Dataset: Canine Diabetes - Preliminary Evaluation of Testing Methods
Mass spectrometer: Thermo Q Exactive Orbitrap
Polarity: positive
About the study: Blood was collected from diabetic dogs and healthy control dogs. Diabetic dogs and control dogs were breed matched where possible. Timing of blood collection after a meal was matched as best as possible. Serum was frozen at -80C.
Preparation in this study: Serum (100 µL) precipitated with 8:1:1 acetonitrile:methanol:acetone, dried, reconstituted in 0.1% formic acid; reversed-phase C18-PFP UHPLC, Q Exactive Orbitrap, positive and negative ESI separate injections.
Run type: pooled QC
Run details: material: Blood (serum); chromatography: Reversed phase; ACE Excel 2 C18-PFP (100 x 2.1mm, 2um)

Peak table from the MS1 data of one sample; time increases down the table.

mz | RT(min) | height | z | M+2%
193.549 | 11.45 | 1.9e5 | - | -
170.060 | 11.45 | 1.9e5 | - | -
143.072 | 11.45 | 1.7e5 | - | -
120.025 | 11.45 | 1.6e5 | - | -
448.163 | 11.45 | 1.5e5 | 2 | -
329.062 | 11.45 | 1.2e5 | - | -
322.174 | 11.45 | 1.2e5 | - | -
152.523 | 11.45 | 1.1e5 | 2 | -
120.044 | 11.45 | 1.1e5 | - | -
166.530 | 11.45 | 1.1e5 | - | -
115.053 | 11.45 | 1.0e5 | - | -
271.068 | 11.45 | 9.8e4 | - | -
265.081 | 11.45 | 9.5e4 | - | -
175.576 | 11.46 | 2.2e5 | - | -
164.068 | 11.46 | 1.9e5 | 2 | -
288.573 | 11.46 | 1.8e5 | 2 | -
141.983 | 11.46 | 1.8e5 | - | -
261.159 | 11.46 | 1.6e5 | - | -
249.496 | 11.46 | 9.6e4 | - | -
192.552 | 11.46 | 2.7e5 | - | -
384.122 | 11.46 | 3.4e5 | - | -
113.035 | 11.46 | 2.3e5 | - | -
194.033 | 11.46 | 1.5e5 | - | -
111.541 | 11.47 | 7.7e5 | - | -
97.076 | 11.47 | 2.7e5 | - | -
89.507 | 11.47 | 7.0e5 | - | -
407.299 | 11.47 | 9.7e4 | - | -
353.229 | 11.47 | 9.6e4 | - | -
429.281 | 11.47 | 1.3e5 | - | -
73.532 | 11.47 | 1.1e5 | - | -
424.326 | 11.48 | 3.1e5 | 1 | -
82.022 | 11.48 | 3.6e5 | - | -
102.006 | 11.49 | 2.3e5 | - | -
70.012 | 11.49 | 4.8e5 | - | -
83.517 | 11.49 | 1.6e5 | - | -
82.022 | 11.50 | 4.5e5 | - | -
143.996 | 11.50 | 2.1e5 | - | -
91.008 | 11.50 | 9.6e4 | - | -
109.042 | 11.50 | 1.8e5 | - | -
245.174 | 11.50 | 1.1e5 | - | -
171.005 | 11.50 | 9.7e4 | - | -
99.014 | 11.51 | 1.5e5 | - | -
83.517 | 11.51 | 1.5e5 | - | -
73.532 | 11.51 | 1.4e5 | - | -
82.019 | 11.51 | 1.0e5 | - | -
151.075 | 11.53 | 2.8e5 | 1 | -
82.537 | 11.53 | 2.2e5 | - | -
106.029 | 11.53 | 1.5e5 | - | -
100.029 | 11.54 | 1.1e5 | - | -
83.517 | 11.54 | 1.8e5 | - | -
102.007 | 11.55 | 2.4e5 | - | -
90.977 | 11.55 | 1.4e5 | - | -
70.012 | 11.55 | 5.2e5 | - | -
82.022 | 11.55 | 4.5e5 | - | -
169.158 | 11.55 | 3.4e5 | 1 | -
89.008 | 11.55 | 2.9e5 | - | -
193.973 | 11.55 | 1.6e5 | - | -
83.517 | 11.56 | 1.6e5 | - | -
262.177 | 11.56 | 1.3e5 | 1 | -
197.153 | 11.56 | 1.1e5 | - | -
73.532 | 11.57 | 1.2e5 | - | -
82.022 | 11.58 | 4.5e5 | - | -
131.552 | 11.58 | 1.1e5 | - | -
780.553 | 11.58 | 1.1e5 | 1 | -
92.522 | 11.59 | 2.4e5 | - | -
127.111 | 11.59 | 9.9e4 | - | -
89.008 | 11.60 | 2.6e5 | - | -
186.018 | 11.60 | 1.2e5 | - | -
83.517 | 11.60 | 1.7e5 | - | -
82.537 | 11.60 | 2.2e5 | - | -
137.132 | 11.60 | 1.4e5 | - | -
73.532 | 11.61 | 1.3e5 | - | -
70.012 | 11.62 | 5.1e5 | - | -
124.543 | 11.62 | 2.4e5 | - | -
82.022 | 11.62 | 4.3e5 | - | -
89.008 | 11.62 | 2.8e5 | - | -
79.018 | 11.62 | 1.5e5 | - | -
82.537 | 11.62 | 2.4e5 | - | -
169.122 | 11.63 | 1.8e5 | - | -
348.273 | 11.64 | 2.3e5 | - | -
213.600 | 11.64 | 1.2e5 | - | -
214.600 | 11.64 | 1.3e5 | 2 | -
95.044 | 11.65 | 2.5e5 | - | -
83.517 | 11.65 | 1.4e5 | - | -
226.127 | 11.65 | 3.3e5 | 2 | -
99.014 | 11.65 | 1.5e5 | - | -
141.071 | 11.65 | 9.8e4 | - | -
185.116 | 11.66 | 1.4e5 | - | -
225.148 | 11.67 | 1.8e5 | 1 | -
82.022 | 11.68 | 4.4e5 | - | -
73.532 | 11.70 | 1.3e5 | - | -
102.061 | 11.72 | 2.5e5 | - | -
91.504 | 11.72 | 6.0e5 | - | -
155.106 | 11.72 | 1.2e5 | - | -
83.517 | 11.73 | 1.8e5 | - | -
82.022 | 11.73 | 4.7e5 | - | -
89.008 | 11.74 | 2.7e5 | - | -
102.006 | 11.74 | 2.5e5 | - | -
110.990 | 11.75 | 9.8e4 | - | -
88.076 | 11.76 | 2.4e5 | - | -
213.148 | 11.77 | 1.6e5 | - | -
83.517 | 11.78 | 1.4e5 | - | -
73.532 | 11.78 | 1.1e5 | - | -
82.022 | 11.78 | 4.0e5 | - | -
95.044 | 11.78 | 2.3e5 | - | -
95.060 | 11.78 | 1.0e5 | - | -
79.018 | 11.79 | 1.2e5 | - | -
837.257 | 11.79 | 1.4e5 | 1 | -
82.537 | 11.80 | 2.2e5 | - | -
82.022 | 11.82 | 4.2e5 | - | -
92.522 | 11.82 | 2.2e5 | - | -
95.044 | 11.84 | 2.2e5 | - | -
185.153 | 11.84 | 1.5e5 | 1 | -
79.018 | 11.84 | 1.1e5 | - | -
83.517 | 11.85 | 1.5e5 | - | -
92.503 | 11.85 | 1.1e5 | - | -
82.022 | 11.86 | 4.0e5 | - | -
209.153 | 11.86 | 1.8e5 | 1 | -
102.007 | 11.86 | 2.3e5 | - | -
70.012 | 11.87 | 4.5e5 | - | -
92.503 | 11.87 | 1.0e5 | - | -
104.532 | 11.88 | 1.3e5 | - | -
214.089 | 11.88 | 3.0e5 | 1 | -
188.061 | 11.88 | 2.2e5 | 2 | -
83.517 | 11.88 | 1.5e5 | - | -
73.532 | 11.88 | 1.2e5 | - | -
82.022 | 11.89 | 3.7e5 | - | -
89.008 | 11.89 | 3.1e5 | - | -
111.051 | 11.89 | 1.1e5 | - | -
465.341 | 11.90 | 1.2e5 | 1 | -
482.368 | 11.90 | 4.4e5 | 1 | 5
194.117 | 11.90 | 9.6e4 | - | -
73.532 | 11.91 | 1.1e5 | - | -
367.331 | 11.92 | 1.4e5 | 1 | -
83.517 | 11.93 | 1.3e5 | - | -
264.193 | 11.93 | 1.1e5 | - | -
242.211 | 11.93 | 1.0e5 | 1 | -
89.008 | 11.94 | 2.9e5 | - | -
73.532 | 11.94 | 1.2e5 | - | -
89.008 | 11.95 | 3.1e5 | - | -
92.503 | 11.95 | 1.0e5 | - | -
216.123 | 11.95 | 2.7e5 | 1 | -
134.044 | 11.95 | 2.6e5 | - | -
178.034 | 11.95 | 1.5e5 | - | -
169.158 | 11.96 | 2.3e5 | - | -
260.112 | 11.96 | 2.1e5 | - | -
79.018 | 11.96 | 1.3e5 | - | -
83.517 | 11.97 | 1.6e5 | - | -
92.503 | 11.99 | 9.9e4 | - | -
73.532 | 11.99 | 1.2e5 | - | -
89.008 | 12.00 | 3.3e5 | - | -
83.517 | 12.00 | 1.2e5 | - | -
91.008 | 12.00 | 1.2e5 | - | -
92.522 | 12.01 | 2.2e5 | - | -
82.022 | 12.01 | 4.3e5 | - | -
70.012 | 12.01 | 3.9e5 | - | -
77.999 | 12.01 | 1.0e5 | - | -
172.169 | 12.02 | 1.0e5 | - | -
317.279 | 12.03 | 1.0e5 | - | -
92.503 | 12.03 | 1.0e5 | - | -
89.008 | 12.03 | 3.4e5 | - | -
95.044 | 12.04 | 2.2e5 | - | -
91.504 | 12.05 | 7.1e5 | - | -
84.064 | 12.05 | 3.8e5 | - | -
70.012 | 12.05 | 3.7e5 | - | -
296.255 | 12.06 | 2.3e5 | 1 | -
183.138 | 12.06 | 9.5e4 | - | -
70.012 | 12.07 | 4.2e5 | - | -
83.517 | 12.07 | 1.4e5 | - | -
88.076 | 12.08 | 2.4e5 | - | -
185.153 | 12.08 | 3.2e5 | 1 | -
73.532 | 12.08 | 1.5e5 | - | -
89.008 | 12.09 | 3.5e5 | - | -
209.189 | 12.09 | 1.3e5 | 1 | -
181.086 | 12.09 | 1.5e5 | 1 | -
219.137 | 12.09 | 1.2e5 | 1 | -
230.247 | 12.11 | 7.3e5 | 1 | -
82.537 | 12.11 | 2.1e5 | - | -
83.517 | 12.11 | 1.6e5 | - | -
156.042 | 12.11 | 1.1e5 | - | -
92.503 | 12.11 | 1.1e5 | - | -
262.143 | 12.11 | 4.7e5 | 1 | -
102.062 | 12.12 | 1.7e5 | - | -
276.193 | 12.12 | 1.6e5 | - | -
219.606 | 12.12 | 9.8e4 | - | -
254.211 | 12.12 | 1.1e5 | - | -
328.211 | 12.12 | 1.1e5 | 1 | -
92.503 | 12.12 | 1.2e5 | - | -
92.522 | 12.13 | 2.0e5 | - | -
83.517 | 12.13 | 1.2e5 | - | -
70.012 | 12.13 | 4.0e5 | - | -
89.008 | 12.13 | 3.7e5 | - | -
110.990 | 12.13 | 1.4e5 | - | -
73.532 | 12.13 | 1.1e5 | - | -
70.012 | 12.14 | 3.8e5 | - | -
82.022 | 12.16 | 3.6e5 | - | -
216.096 | 12.17 | 2.7e5 | 2 | -
333.166 | 12.17 | 1.8e5 | 1 | -
73.532 | 12.17 | 9.8e4 | - | -
89.008 | 12.18 | 3.8e5 | - | -
209.153 | 12.18 | 2.7e5 | 1 | -
153.127 | 12.18 | 2.0e5 | 1 | -
290.268 | 12.18 | 1.7e5 | - | -
171.138 | 12.18 | 6.6e5 | 1 | -
186.221 | 12.18 | 3.0e5 | 1 | -
97.076 | 12.18 | 2.2e5 | - | -
99.014 | 12.19 | 1.7e5 | - | -
227.200 | 12.20 | 2.0e5 | - | -
70.012 | 12.20 | 3.8e5 | - | -
102.063 | 12.20 | 9.8e4 | - | -
309.169 | 12.21 | 1.4e5 | - | -
135.080 | 12.21 | 9.9e4 | - | -
83.517 | 12.22 | 1.4e5 | - | -
92.503 | 12.22 | 1.1e5 | - | -
92.503 | 12.24 | 1.3e5 | - | -
83.517 | 12.24 | 1.3e5 | - | -
376.201 | 12.26 | 2.2e5 | - | -
92.503 | 12.27 | 1.1e5 | - | -
540.410 | 12.28 | 3.3e5 | - | -
89.008 | 12.28 | 4.0e5 | - | -
70.012 | 12.28 | 3.4e5 | - | -
82.022 | 12.29 | 3.4e5 | - | -
295.189 | 12.29 | 9.6e4 | - | -
84.064 | 12.29 | 3.5e5 | - | -
73.532 | 12.29 | 1.2e5 | - | -
88.509 | 12.29 | 9.8e4 | - | -
92.522 | 12.30 | 1.8e5 | - | -
541.413 | 12.30 | 1.1e5 | 1 | -
99.014 | 12.31 | 1.5e5 | - | -
70.012 | 12.32 | 3.3e5 | - | -
73.532 | 12.32 | 1.0e5 | - | -
413.287 | 12.33 | 2.4e5 | - | -
102.007 | 12.33 | 1.9e5 | - | -
102.063 | 12.33 | 1.3e5 | - | -
89.008 | 12.33 | 3.9e5 | - | -
373.294 | 12.33 | 1.6e5 | 1 | -
92.503 | 12.33 | 1.4e5 | - | -
235.642 | 12.33 | 1.3e5 | 2 | -
391.305 | 12.34 | 2.1e5 | 1 | -
502.292 | 12.34 | 1.2e5 | 1 | -
129.127 | 12.34 | 6.8e5 | 1 | -
84.064 | 12.34 | 3.7e5 | - | -
183.174 | 12.34 | 2.2e5 | 1 | -
189.606 | 12.34 | 1.1e5 | 2 | -
111.116 | 12.35 | 1.7e5 | - | -
327.007 | 12.36 | 2.5e5 | 1 | 91
110.990 | 12.36 | 1.5e5 | - | -
73.532 | 12.36 | 9.6e4 | - | -
89.008 | 12.37 | 3.8e5 | - | -
92.503 | 12.37 | 1.2e5 | - | -
70.991 | 12.38 | 1.1e5 | - | -
89.008 | 12.39 | 3.7e5 | - | -
70.012 | 12.39 | 3.0e5 | - | -
77.999 | 12.39 | 1.1e5 | - | -
149.023 | 12.40 | 1.9e5 | - | -
92.503 | 12.40 | 1.3e5 | - | -
177.054 | 12.40 | 7.1e5 | 1 | -
223.096 | 12.40 | 5.9e5 | 1 | -
83.517 | 12.40 | 1.1e5 | - | -
89.008 | 12.41 | 4.1e5 | - | -
359.239 | 12.41 | 1.4e5 | - | -
110.988 | 12.41 | 1.3e5 | - | -
163.133 | 12.41 | 1.3e5 | - | -
92.503 | 12.41 | 1.2e5 | - | -
172.052 | 12.41 | 9.8e4 | - | -
70.012 | 12.41 | 3.4e5 | - | -
82.022 | 12.42 | 3.4e5 | - | -
84.064 | 12.43 | 3.5e5 | - | -
83.517 | 12.43 | 1.3e5 | - | -
73.532 | 12.43 | 1.1e5 | - | -
272.258 | 12.43 | 1.8e5 | 1 | -
104.107 | 12.43 | 1.2e5 | - | -
88.509 | 12.43 | 9.8e4 | - | -
191.143 | 12.44 | 1.0e5 | - | -
89.008 | 12.45 | 4.1e5 | - | -
213.148 | 12.45 | 1.6e5 | - | -
73.532 | 12.45 | 1.0e5 | - | -
92.503 | 12.46 | 1.5e5 | - | -
288.289 | 12.46 | 1.5e5 | - | -
544.339 | 12.48 | 1.0e5 | 1 | -
89.008 | 12.49 | 4.6e5 | - | -
70.012 | 12.49 | 3.3e5 | - | -
91.008 | 12.49 | 2.0e5 | - | -
73.532 | 12.49 | 1.0e5 | - | -
70.991 | 12.49 | 1.0e5 | - | -
111.051 | 12.50 | 1.6e5 | - | -
84.064 | 12.50 | 3.7e5 | - | -
185.626 | 12.50 | 9.9e4 | - | -
83.517 | 12.50 | 9.9e4 | - | -
311.184 | 12.51 | 1.6e5 | - | -
83.517 | 12.52 | 1.0e5 | - | -
200.200 | 12.52 | 1.3e5 | 1 | -
88.509 | 12.52 | 1.1e5 | - | -
90.009 | 12.53 | 1.0e5 | - | -
278.208 | 12.53 | 4.2e5 | - | -
393.285 | 12.53 | 1.7e5 | 1 | -
211.169 | 12.54 | 9.8e4 | - | -
256.226 | 12.55 | 4.6e5 | - | -
92.503 | 12.55 | 1.3e5 | - | -
83.517 | 12.55 | 9.9e4 | - | -
502.292 | 12.56 | 1.1e5 | 1 | -
70.012 | 12.56 | 2.9e5 | - | -
111.054 | 12.56 | 1.1e5 | - | -
111.116 | 12.57 | 4.3e5 | 1 | -
110.989 | 12.57 | 1.8e5 | - | -
217.179 | 12.57 | 2.0e5 | 1 | -
193.122 | 12.57 | 1.9e5 | 1 | -
99.014 | 12.57 | 1.7e5 | - | -
189.606 | 12.57 | 1.0e5 | - | -
169.093 | 12.57 | 9.7e4 | - | -
92.503 | 12.57 | 1.3e5 | - | -
91.008 | 12.58 | 1.8e5 | - | -
73.532 | 12.59 | 1.0e5 | - | -
89.008 | 12.59 | 4.8e5 | - | -
92.503 | 12.60 | 1.6e5 | - | -
88.509 | 12.61 | 9.8e4 | - | -
84.064 | 12.62 | 3.4e5 | - | -
70.012 | 12.62 | 2.7e5 | - | -
598.452 | 12.63 | 1.5e5 | - | -
77.999 | 12.63 | 1.2e5 | - | -
91.008 | 12.64 | 1.8e5 | - | -
108.023 | 12.64 | 1.4e5 | - | -
70.991 | 12.64 | 1.1e5 | - | -
311.126 | 12.64 | 1.1e5 | - | -
95.044 | 12.65 | 1.9e5 | - | -
82.022 | 12.65 | 3.0e5 | - | -
84.064 | 12.66 | 3.5e5 | - | -
83.517 | 12.66 | 1.2e5 | - | -
268.226 | 12.67 | 2.4e5 | 1 | -
217.104 | 12.67 | 1.8e5 | - | -
288.289 | 12.67 | 1.3e5 | 1 | -
290.208 | 12.67 | 3.5e5 | 1 | -
92.503 | 12.67 | 1.7e5 | - | -
84.064 | 12.68 | 3.5e5 | - | -
89.008 | 12.68 | 4.7e5 | - | -
91.008 | 12.69 | 1.8e5 | - | -
89.008 | 12.69 | 4.8e5 | - | -
70.012 | 12.69 | 3.2e5 | - | -
99.014 | 12.69 | 1.8e5 | - | -
111.054 | 12.69 | 1.2e5 | - | -
299.257 | 12.70 | 1.7e5 | 1 | -
317.267 | 12.70 | 1.1e5 | - | -
219.195 | 12.70 | 1.9e5 | - | -
236.221 | 12.70 | 1.3e5 | - | -
91.008 | 12.72 | 1.9e5 | - | -
88.509 | 12.72 | 9.6e4 | - | -
92.503 | 12.72 | 1.6e5 | - | -
99.014 | 12.73 | 2.0e5 | - | -
83.517 | 12.73 | 1.1e5 | - | -
88.509 | 12.73 | 9.7e4 | - | -
89.008 | 12.74 | 4.7e5 | - | -
110.988 | 12.74 | 1.8e5 | - | -
84.064 | 12.75 | 4.3e5 | - | -
228.612 | 12.76 | 1.2e5 | - | -
91.008 | 12.76 | 2.3e5 | - | -
197.153 | 12.76 | 1.9e5 | - | -
415.211 | 12.76 | 1.5e5 | 1 | -
225.148 | 12.76 | 1.2e5 | - | -
433.162 | 12.76 | 1.0e5 | - | -
437.192 | 12.77 | 3.4e5 | 1 | -
84.064 | 12.77 | 4.0e5 | - | -
432.237 | 12.77 | 1.1e5 | 1 | -
299.257 | 12.78 | 3.3e5 | 1 | -
281.247 | 12.78 | 2.4e5 | 1 | -
228.124 | 12.78 | 1.4e5 | 2 | -
219.137 | 12.78 | 1.7e5 | 2 | -
110.990 | 12.78 | 1.7e5 | - | -
70.012 | 12.79 | 2.6e5 | - | -
197.536 | 12.79 | 1.9e5 | - | -
219.174 | 12.79 | 1.3e5 | 1 | -
89.008 | 12.80 | 5.0e5 | - | -
70.012 | 12.81 | 2.2e5 | - | -
111.051 | 12.82 | 1.8e5 | - | -
89.008 | 12.82 | 4.6e5 | - | -
183.174 | 12.82 | 1.2e5 | - | -
73.532 | 12.82 | 1.0e5 | - | -
143.106 | 12.82 | 1.0e5 | - | -
70.991 | 12.83 | 1.1e5 | - | -
110.989 | 12.84 | 1.9e5 | - | -
102.006 | 12.84 | 1.4e5 | - | -
88.509 | 12.84 | 1.0e5 | - | -
70.012 | 12.84 | 2.6e5 | - | -
92.503 | 12.85 | 1.9e5 | - | -
249.182 | 12.85 | 1.4e5 | - | -
214.252 | 12.85 | 1.2e5 | - | -
89.008 | 12.85 | 5.2e5 | - | -
227.200 | 12.85 | 1.9e5 | - | -
83.517 | 12.85 | 1.0e5 | - | -
70.991 | 12.86 | 1.0e5 | - | -
89.008 | 12.86 | 5.2e5 | - | -
111.051 | 12.86 | 1.8e5 | - | -
77.999 | 12.88 | 1.1e5 | - | -
70.012 | 12.88 | 2.4e5 | - | -
111.054 | 12.88 | 1.0e5 | - | -
91.008 | 12.89 | 2.4e5 | - | -
251.163 | 12.89 | 2.4e5 | 1 | -
277.237 | 12.89 | 1.9e5 | 1 | -
294.263 | 12.90 | 2.7e5 | 1 | -
89.008 | 12.90 | 5.1e5 | - | -
299.218 | 12.90 | 2.3e5 | 1 | -
